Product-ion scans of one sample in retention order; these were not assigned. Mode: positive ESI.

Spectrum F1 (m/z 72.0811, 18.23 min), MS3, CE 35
{55.2416, 100}

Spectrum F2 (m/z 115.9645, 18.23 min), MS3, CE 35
{56.8139, 55}; {74.9381, 100}; {81.9278, 72}

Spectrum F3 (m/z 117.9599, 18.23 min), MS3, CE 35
{56.1460, 100}; {59.6960, 87}; {79.6766, 81}; {89.3136, 84}

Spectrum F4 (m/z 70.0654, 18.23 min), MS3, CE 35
{59.2019, 12}; {70.0656, 100}

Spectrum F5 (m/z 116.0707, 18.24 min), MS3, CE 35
{51.2526, 100}; {51.3176, 95}; {51.6658, 95}; {62.5221, 86}

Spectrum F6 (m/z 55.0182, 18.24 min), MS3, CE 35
{51.7873, 100}; {52.2224, 82}

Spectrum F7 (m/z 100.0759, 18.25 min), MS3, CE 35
{56.0494, 36}; {60.1655, 26}; {100.0761, 100}

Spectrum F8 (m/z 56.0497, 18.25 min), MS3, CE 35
{50.8943, 91}; {52.3343, 74}; {52.9011, 100}; {56.0502, 85}

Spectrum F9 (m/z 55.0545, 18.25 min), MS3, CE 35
{51.4761, 100}

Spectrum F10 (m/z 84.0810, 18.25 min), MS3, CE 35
{55.0548, 8}; {56.0498, 54}; {56.2072, 4}; {68.1948, 4}; {78.5977, 4}; {82.0652, 10}; {84.0809, 100}

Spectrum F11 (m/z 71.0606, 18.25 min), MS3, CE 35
{55.0291, 37}; {56.0373, 46}; {71.0610, 100}

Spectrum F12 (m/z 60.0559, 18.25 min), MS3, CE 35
{50.1118, 80}; {54.5353, 77}; {56.8487, 100}

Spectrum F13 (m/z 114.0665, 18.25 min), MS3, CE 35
{54.2659, 98}; {56.9343, 92}; {66.0325, 91}; {77.3394, 100}

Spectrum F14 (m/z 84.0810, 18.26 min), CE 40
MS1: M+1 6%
{56.0498, 64}; {84.0810, 100}

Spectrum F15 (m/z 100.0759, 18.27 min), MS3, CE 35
{55.0563, 25}; {56.0500, 25}; {89.7298, 22}; {100.0764, 100}

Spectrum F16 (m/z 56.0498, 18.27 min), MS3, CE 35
{50.0214, 100}

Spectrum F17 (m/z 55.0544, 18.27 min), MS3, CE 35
{50.0547, 100}; {52.4277, 82}; {52.6560, 90}

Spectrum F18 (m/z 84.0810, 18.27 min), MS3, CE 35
{53.3922, 72}; {55.5845, 67}; {56.0499, 94}; {56.7457, 97}; {56.9333, 84}; {58.4558, 86}; {59.0436, 79}; {61.8232, 83}; {61.8304, 88}; {61.8558, 99}; {62.1478, 73}; {62.1626, 77}; {65.5292, 100}; {76.4385, 81}; {84.0818, 98}

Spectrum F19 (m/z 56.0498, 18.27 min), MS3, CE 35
{51.9416, 100}

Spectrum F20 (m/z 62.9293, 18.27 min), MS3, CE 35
{51.3644, 46}; {52.8856, 50}; {55.9619, 42}; {56.2463, 43}; {56.6513, 42}; {58.7165, 45}; {60.0588, 47}; {60.6863, 44}; {62.9295, 100}

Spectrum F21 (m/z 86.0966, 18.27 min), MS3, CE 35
{63.5938, 33}; {86.0965, 100}

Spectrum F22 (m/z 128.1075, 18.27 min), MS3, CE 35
{51.2995, 96}; {80.8767, 99}; {116.5428, 100}

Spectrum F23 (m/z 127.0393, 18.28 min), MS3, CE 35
{118.9624, 39}; {127.0399, 100}

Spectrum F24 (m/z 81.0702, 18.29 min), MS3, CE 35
{55.7334, 83}; {78.9218, 91}; {78.9993, 100}; {79.4089, 77}

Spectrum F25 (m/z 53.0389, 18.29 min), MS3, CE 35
{51.9573, 95}; {53.2201, 100}

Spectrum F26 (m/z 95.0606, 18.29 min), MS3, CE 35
{54.0342, 20}; {70.3233, 14}; {95.0604, 100}

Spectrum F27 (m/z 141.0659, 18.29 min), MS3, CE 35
{53.3537, 69}; {57.1601, 78}; {63.5369, 79}; {64.4346, 78}; {66.6293, 100}; {71.6858, 71}; {72.6681, 70}; {80.5434, 83}; {81.9090, 83}; {83.8466, 71}; {89.4887, 70}; {89.5330, 69}; {89.9108, 78}; {90.4043, 88}; {91.1287, 73}; {101.3453, 74}; {122.7471, 77}; {129.1184, 71}; {132.8983, 70}; {133.9772, 77}; {138.5866, 75}; {141.0654, 83}

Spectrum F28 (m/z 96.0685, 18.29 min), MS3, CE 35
{51.7696, 72}; {54.0344, 73}; {68.0497, 100}; {96.0691, 72}

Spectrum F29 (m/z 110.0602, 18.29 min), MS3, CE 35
{50.5684, 73}; {110.0609, 100}

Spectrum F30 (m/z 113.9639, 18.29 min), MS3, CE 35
{50.8678, 22}; {53.7741, 23}; {55.7586, 21}; {62.1495, 24}; {63.1732, 22}; {65.0220, 24}; {65.6873, 22}; {65.8590, 21}; {69.7053, 21}; {72.9381, 100}; {76.6803, 23}; {83.5507, 21}; {85.6573, 26}; {85.7444, 22}; {85.8765, 26}; {88.3230, 22}; {90.2665, 21}; {94.5727, 21}; {102.9494, 22}; {104.1079, 23}; {109.7660, 22}

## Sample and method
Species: Homo sapiens
Mass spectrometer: Thermo Fusion Tribrid Orbitrap
Study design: Untargeted metabolomics of human feces was used to find candidate activators of the aryl hydrocarbon receptor produced by gut microbiota. Feces came from people at risk for cardiovascular disease in a crossover feeding trial with defined diets.
Extract: 80% methanol with 0.1% formic acid
Material: feces
Sample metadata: chromatography: Reversed phase; BEH C18 column (2.1 × 100 mm, 1.7 µm particle size; ); treatment: defined diet
Study: Global profiling for human feces
Accession: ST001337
